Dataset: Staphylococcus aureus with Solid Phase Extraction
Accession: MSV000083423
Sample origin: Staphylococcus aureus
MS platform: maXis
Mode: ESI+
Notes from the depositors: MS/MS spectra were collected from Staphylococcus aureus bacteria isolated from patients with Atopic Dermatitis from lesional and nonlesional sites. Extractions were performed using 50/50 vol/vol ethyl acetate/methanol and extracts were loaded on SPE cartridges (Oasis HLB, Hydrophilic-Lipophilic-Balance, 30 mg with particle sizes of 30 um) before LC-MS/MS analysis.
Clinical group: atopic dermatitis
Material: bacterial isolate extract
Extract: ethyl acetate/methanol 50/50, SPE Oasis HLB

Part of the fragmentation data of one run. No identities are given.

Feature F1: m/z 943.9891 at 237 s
          mz         Int.
=========================
     199.108           80
     245.113           43
     250.912           69
     321.923           80
     360.209           82
     363.263           84
     364.222           72
     370.026           85
     378.232           31
     459.125           97
     465.219           93
     538.315           69
     594.353           46
     606.974           28
     611.139           52
     689.310           46
     723.062           33
     765.825           57
     773.340           87
     774.814           41
     796.824           62
     810.917           82
     831.733           54
     832.991           57
     856.392           98
     862.364          120
     929.957           48
     939.004           69
     943.990         1000

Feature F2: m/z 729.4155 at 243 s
          mz         Int.
=========================
     169.129           97
     183.110          145
     198.125          112
     199.073          128
     199.111          134
     200.137          522
     201.140          192
     217.136          199
     227.099          357
     228.105          103
     228.136          224
     245.128          189
     247.133          102
     263.158          104
     297.190           99
     308.194          155
     342.189          241
     343.177          102
     344.180         1000
     345.181          311
     358.209          151
     391.233          170
     395.265          134
     397.243           97
     397.718           96
     409.236           97
     427.272          176
     454.242          135
     455.232          110
     455.258          160
     472.281          234
     541.305           96
     583.318          460
     584.321          215
     620.333          161
     638.350          229

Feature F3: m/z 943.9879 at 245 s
          mz         Int.
=========================
     136.072          130
     227.057          142
     233.129          201
     250.080          108
     373.704          158
     409.279           87
     419.175          139
     429.879          170
     430.117          130
     473.267           34
     509.795           93
     543.950          139
     566.921           96
     590.331           37
     640.878           87
     676.847          136
     741.466          121
     758.308           40
     777.440           99
     790.885          170
     849.417          133
     864.064           71
     903.025          108
     940.479           68
     943.979         1000

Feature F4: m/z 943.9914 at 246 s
          mz         Int.
=========================
     169.131          124
     199.107          150
     226.113          135
     274.092           98
     278.191          229
     294.186           79
     348.168          132
     352.130          103
     412.935          127
     428.956          132
     432.092           47
     446.284          111
     460.252           34
     473.272           69
     474.271           58
     505.205          137
     527.210           87
     559.168           98
     565.964           84
     567.287           84
     655.891           53
     667.632          140
     683.388          158
     736.435          103
     795.875           61
     823.418           95
     897.010          113
     899.987           92
     907.112           50
     943.981         1000

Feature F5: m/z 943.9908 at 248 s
          mz         Int.
=========================
     173.081          122
     183.112          154
     188.172          128
     233.114           96
     240.102          128
     245.110          221
     263.135           45
     341.160           56
     342.180          106
     344.168           53
     358.983          136
     362.213          109
     389.930          114
     396.273          101
     396.788          144
     401.185          106
     412.183           98
     436.915          160
     466.100           74
     486.233          202
     532.275          117
     538.202          170
     548.229          104
     555.255           69
     572.902           61
     667.248           93
     690.896           77
     717.374           80
     745.451           90
     770.744           61
     783.438           59
     814.344          130
     869.414          125
     871.730          144
     926.459           90
     943.996         1000

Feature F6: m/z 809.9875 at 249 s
          mz         Int.
=========================
     167.108           37
     211.144           72
     215.138           42
     217.131           90
     230.109           50
     245.125          120
     250.121           36
     259.111           39
     263.143           46
     279.190           43
     314.181           40
     325.212           45
     342.179          116
     343.176           50
     362.207           47
     376.220          163
     377.223           95
     409.245           50
     473.152           50
     473.275         1000
     474.279          344
     475.294           57
     476.285           42
     505.261           36
     506.297           46
     519.292           63
     520.271           42
     537.313           39
     538.298           42
     572.338           40
     576.328           54
     603.027           44
     610.348           42
     638.349           42
     664.980           39
     751.443           63

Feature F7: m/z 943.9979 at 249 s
          mz         Int.
=========================
     199.098          461
     200.138          784
     229.158         1000
     295.108          507
     296.164          492
     315.148          369
     340.107          323
     355.167          692
     357.183          754
     406.161          354
     435.234          646
     473.283          261
     499.664          677
     517.238          707
     632.009          861
     638.223          461
     649.360          477
     729.823          400
     769.280          246
     824.264          554
     865.462          523
     888.245          600

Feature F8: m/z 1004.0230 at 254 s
          mz         Int.
=========================
      83.019           93
     239.025           67
     300.845           25
     335.179           49
     343.166           45
     368.454          107
     432.258           38
     465.891           52
     525.290           65
     583.325           91
     630.887           29
     633.878           31
     707.113           36
     721.418           28
     756.342           59
     772.915           52
     789.986           52
     813.471           45
     826.671           31
     864.448           63
     866.940           25
     884.526           46
     918.628           66
     943.875           41
     943.988         1000
     944.751           56
     944.976          137
     945.032           67
     945.997           35
     960.423           38
     968.080           22
    1000.505           32

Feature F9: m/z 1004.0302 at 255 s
          mz         Int.
=========================
     213.153           95
     254.134          107
     411.243           91
     437.017           95
     443.046          111
     473.276           64
     485.097          127
     509.910           44
     531.071          109
     546.235           52
     581.550           70
     591.638           72
     608.650           93
     708.305           95
     721.035           72
     722.927           44
     880.495           40
     894.711           48
     910.029           32
     921.829           66
     930.389           48
     940.947           58
     941.163           50
     943.823           44
     944.004         1000
     945.007          203
     985.027           46

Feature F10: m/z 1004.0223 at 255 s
          mz         Int.
=========================
     120.082           67
     155.057          166
     197.078          111
     270.136          111
     290.833          106
     302.865           94
     314.093           87
     336.201           53
     365.214           53
     368.065           82
     413.216          127
     473.285          113
     477.776           89
     557.307          106
     563.274           26
     678.020          130
     696.052           82
     766.552           99
     778.657          111
     820.909           34
     873.620           43
     943.902          142
     943.989         1000
     944.993          199
     966.931           55
     972.303           58

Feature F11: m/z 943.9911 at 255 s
          mz         Int.
=========================
     267.098           18
     335.066           40
     344.171           42
     367.173           40
     467.122           16
     479.174           44
     565.974           71
     583.313           45
     640.584           35
     802.746           45
     926.510           32
     943.989         1000

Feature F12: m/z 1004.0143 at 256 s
          mz         Int.
=========================
     247.128           76
     310.089           55
     328.046           64
     375.145          115
     647.350           64
     677.980           65
     686.114           27
     727.679           72
     728.584           67
     840.500           32
     906.518           35
     933.563           41
     943.996         1000
     944.985          337
     945.641           39
     974.317           32
     996.477           60
    1001.123           57

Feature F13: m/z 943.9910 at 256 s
          mz         Int.
=========================
     166.092          158
     305.085          160
     355.086           61
     366.073          146
     412.910          122
     446.836           92
     473.259           87
     495.112           61
     520.792          125
     545.912           38
     580.238           82
     644.662           71
     677.958           89
     790.011           45
     866.475           49
     922.008          120
     941.481           61
     941.539           71
     943.994         1000

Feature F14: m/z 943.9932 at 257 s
          mz         Int.
=========================
     204.086          131
     252.125          113
     282.847          104
     310.211          107
     361.168           54
     455.279           78
     478.126          102
     490.691           54
     493.419           93
     507.353           99
     524.704          128
     544.332          107
     677.977           87
     779.208           63
     801.073           99
     906.130           93
     944.000         1000

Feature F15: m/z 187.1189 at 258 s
          mz         Int.
=========================
     141.963          144
     163.112           93
     181.012          115
     187.119         1000

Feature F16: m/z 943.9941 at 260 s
          mz         Int.
=========================
     304.699           58
     313.130           62
     327.202           47
     370.163           35
     377.217           51
     404.805           27
     408.812           48
     422.860           37
     455.219           27
     468.151           69
     628.805           22
     644.008           47
     700.408           42
     820.140           58
     879.977           44
     884.880           27
     898.326           40
     923.110           16
     942.388           27
     943.995         1000

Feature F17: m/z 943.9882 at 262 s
          mz         Int.
=========================
     165.008          419
     293.203          968
     327.222         1000
     341.146          516
     356.902          468
     531.233          581
     552.022          355
     704.210          710
     719.953          839
     738.719          629
     790.002          532
     884.940          500
     886.992          823
     895.981          436

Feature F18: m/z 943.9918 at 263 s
          mz         Int.
=========================
     112.051          135
     155.064           50
     174.083           69
     311.150           78
     322.960           44
     433.955           75
     499.289           58
     670.774           69
     767.810           43
     835.258           31
     850.945           72
     904.854           31
     943.991         1000

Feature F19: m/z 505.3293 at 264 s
          mz         Int.
=========================
     223.093           82
     237.104          153
     263.165           64
     293.043           50
     319.116           42
     331.218           42
     355.178           49
     356.030           59
     458.292           69
     505.334         1000

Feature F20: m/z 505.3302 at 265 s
          mz         Int.
=========================
      82.945           88
      99.043          110
     145.885           46
     177.107           67
     293.154           62
     320.967           23
     338.203           80
     426.815           51
     436.793           81
     456.024           65
     473.133           51
     503.188           53
     503.220           76
     503.297           51
     505.329         1000

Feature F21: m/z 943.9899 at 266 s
          mz         Int.
=========================
     291.028           85
     363.032           85
     386.771           46
     388.999           82
     454.351           46
     519.800           43
     618.332           85
     644.726           37
     644.768           44
     685.225           46
     691.675           67
     731.812           73
     739.061           53
     810.126           53
     831.454           46
     857.921           32
     911.483           48
     941.491           28
     943.990         1000

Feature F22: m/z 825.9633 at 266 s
          mz         Int.
=========================
     213.111          102
     245.073          191
     245.892          132
     263.904          158
     275.910          263
     280.162           86
     297.929          122
     300.940          122
     304.128          115
     329.985          115
     338.897          220
     372.851          115
     378.893           99
     381.174           66
     399.913           49
     405.906          122
     433.849          138
     435.170          109
     479.112           99
     482.805          125
     533.076          135
     581.939          102
     583.938          132
     631.315           43
     693.943          105
     694.919          145
     695.907           62
     710.005          135
     743.497          105
     760.660           86
     768.851           82
     793.030           95
     822.006          168
     823.286           66
     825.967         1000

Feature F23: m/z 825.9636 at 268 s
          mz         Int.
=========================
     225.155          160
     250.861          127
     263.899          124
     265.885          186
     307.156          143
     312.915          147
     316.950          160
     317.219          114
     344.175           68
     352.976          107
     360.191          137
     363.963           68
     449.905          124
     450.854          107
     467.929           91
     505.040          117
     545.266          114
     558.704          101
     581.931           78
     583.930          137
     584.948          127
     608.767          104
     686.681          114
     689.845           88
     692.404           78
     692.761          166
     693.963          153
     694.940           72
     725.992          111
     745.977           98
     759.357          117
     761.053          147
     766.746           75
     822.013          114
     823.438          114
     825.961         1000

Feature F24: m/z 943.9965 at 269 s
          mz         Int.
=========================
     360.044           14
     365.021           57
     512.774           62
     526.118           35
     660.775           54
     679.986           22
     724.754           37
     800.158           53
     801.464           45
     838.416           57
     883.461           44
     894.236           36
     903.078           39
     941.379           28
     941.449           39
     943.996         1000

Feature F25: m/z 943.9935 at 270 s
          mz         Int.
=========================
     134.087           89
     299.926           76
     339.230           92
     340.923           94
     342.140           85
     391.476           94
     395.215           60
     656.192           76
     660.043           44
     758.378           78
     798.437           82
     816.124           32
     837.899           28
     868.925           66
     943.987         1000

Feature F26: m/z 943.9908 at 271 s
          mz         Int.
=========================
     232.126           53
     327.303          117
     352.073           46
     369.102           93
     379.098          119
     698.850           55
     705.516           35
     782.374           37
     789.258           99
     817.805           62
     838.312          102
     901.884           59
     943.995         1000

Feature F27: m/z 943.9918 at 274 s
          mz         Int.
=========================
      90.980           53
     127.036           49
     155.068           70
     264.091           41
     275.107           27
     311.132           28
     437.859           32
     454.941           28
     479.187           49
     571.166           32
     572.806           34
     621.254           56
     623.071           38
     662.944           41
     674.045           63
     701.997           26
     721.374           47
     777.855           31
     824.949           26
     898.693           22
     899.161           31
     943.993         1000

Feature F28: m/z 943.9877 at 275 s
          mz         Int.
=========================
     155.069          165
     230.146           74
     303.145           70
     307.142           79
     323.205           43
     323.936           48
     469.211           43
     605.995           41
     611.355           83
     622.018           35
     623.850           55
     779.736           24
     799.677           67
     834.428           46
     885.927           52
     898.015           55
     932.872           33
     943.994         1000

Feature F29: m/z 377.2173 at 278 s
          mz         Int.
=========================
     141.095          146
     289.970           72
     311.218          130
     331.208           77
     335.190           46
     375.167           60
     377.220         1000

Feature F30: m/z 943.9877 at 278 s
          mz         Int.
=========================
     251.189           99
     271.174          145
     310.810          135
     321.056           86
     401.262           67
     547.991          123
     578.351          182
     699.323          140
     731.414           94
     771.686           74
     868.508           49
     882.190           59
     926.848           49
     941.047          163
     942.274           86
     943.988         1000

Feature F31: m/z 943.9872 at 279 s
          mz         Int.
=========================
     339.944           64
     423.674           98
     431.944           61
     578.794           91
     592.084          117
     600.784           42
     629.286           44
     676.021           73
     692.935           63
     762.880           57
     885.254           49
     942.331           59
     943.995         1000

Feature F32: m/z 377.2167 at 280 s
          mz         Int.
=========================
     206.015          881
     210.912          539
     241.071          723
     271.067          592
     273.109          237
     291.003          763
     291.264          329
     313.192          710
     330.121          552
     337.148          815
     354.395          224
     355.191          671
     375.202         1000

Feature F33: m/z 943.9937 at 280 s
          mz         Int.
=========================
     167.009           81
     358.938           42
     401.182           58
     657.913           53
     666.960           39
     685.644           41
     737.829           29
     748.921           76
     760.950          132
     811.372           68
     826.648           29
     840.158           46
     849.338           59
     865.076           59
     943.997         1000

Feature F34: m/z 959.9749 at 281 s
          mz         Int.
=========================
     168.023           89
     230.167          152
     234.027           83
     245.127           80
     378.950          100
     420.877          123
     424.917           42
     451.953           69
     453.970           65
     509.899           58
     548.132           85
     582.021           58
     601.298           76
     640.974           76
     646.652           47
     713.930           38
     713.964          123
     778.954           87
     789.989           58
     797.158           60
     804.540           31
     821.432           56
     839.048           47
     916.669           51
     936.023           69
     941.969           62
     957.996          134
     959.961         1000

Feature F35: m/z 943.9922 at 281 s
          mz         Int.
=========================
     109.101           96
     132.984          108
     203.175          220
     207.175          141
     217.105           81
     247.200          130
     296.130          150
     309.142           43
     366.836           87
     423.390           99
     468.804           49
     521.846          132
     635.406           49
     636.408           81
     695.941           90
     697.328           81
     838.245          184
     881.090           45
     889.965           78
     943.989         1000

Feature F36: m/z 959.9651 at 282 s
          mz         Int.
=========================
     190.954          204
     216.926          149
     248.938          184
     277.994          173
     283.023          137
     296.981          133
     321.092          114
     398.158          141
     407.993          149
     414.470          188
     417.178           82
     458.230          188
     490.130          129
     502.116           98
     549.250          145
     606.863          129
     657.945           98
     695.557          102
     827.675           78
     859.170           98
     887.129          110
     900.718          102
     902.013          259
     929.335           98
     957.795          161
     957.954          204
     958.001          133
     959.975         1000

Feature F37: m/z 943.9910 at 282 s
          mz         Int.
=========================
     163.059          103
     190.166           56
     193.153           79
     203.178           73
     261.217           80
     299.923           70
     310.254           58
     339.094           70
     365.320           79
     405.354           84
     423.354           98
     424.352           79
     439.196           26
     441.038           59
     441.392           70
     442.266           51
     442.373           72
     449.119           68
     485.146           47
     581.382           92
     586.727           63
     600.407           91
     618.425           77
     629.713           47
     630.758           31
     635.407           87
     653.134           87
     743.273          164
     781.482           61
     797.474           65
     883.888           37
     899.055          105
     901.951           37
     943.989         1000

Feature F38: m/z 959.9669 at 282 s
          mz         Int.
=========================
     207.165          134
     275.156          106
     305.036           95
     319.822          136
     346.842          162
     359.226          113
     365.039           67
     372.834           83
     446.881           92
     453.943           72
     468.772           62
     481.485          113
     496.085           39
     497.156          122
     508.777          115
     545.975          120
     565.963          143
     592.763           72
     705.863           51
     721.936          102
     910.064           81
     957.982          136
     959.967         1000

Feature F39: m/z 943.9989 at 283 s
          mz         Int.
=========================
     175.144           78
     177.041          138
     177.165           78
     203.180           57
     207.175          137
     213.030           49
     219.168           60
     229.196           44
     246.194           85
     256.224           46
     281.221           48
     309.119           46
     310.113           82
     315.278           65
     323.068           53
     323.104           89
     344.821           63
     405.230           98
     423.363          246
     441.208           58
     441.243           82
     441.375          138
     441.413          108
     442.370           80
     485.146           78
     599.396           55
     600.754           46
     605.460          106
     617.399          158
     619.406           94
     635.406          106
     636.474           49
     682.555           44
     797.484           68
     825.320           55
     943.990         1000

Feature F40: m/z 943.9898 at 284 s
          mz         Int.
=========================
      80.948          111
      95.085          105
     141.020          119
     177.167           81
     179.153          105
     187.151           61
     189.127           66
     203.171           71
     205.188           77
     217.194           79
     219.208           69
     223.132           58
     245.097           77
     247.183           58
     251.059          105
     259.200           76
     261.205           82
     273.055           73
     276.945           74
     319.223           81
     383.331           60
     397.292           77
     405.346           79
     423.360          244
     441.385          124
     442.337           65
     442.376           63
     582.220           63
     636.418           73
     649.983           69
     707.316           74
     728.109           94
     767.465           61
     797.426           82
     798.435           61
     943.984         1000
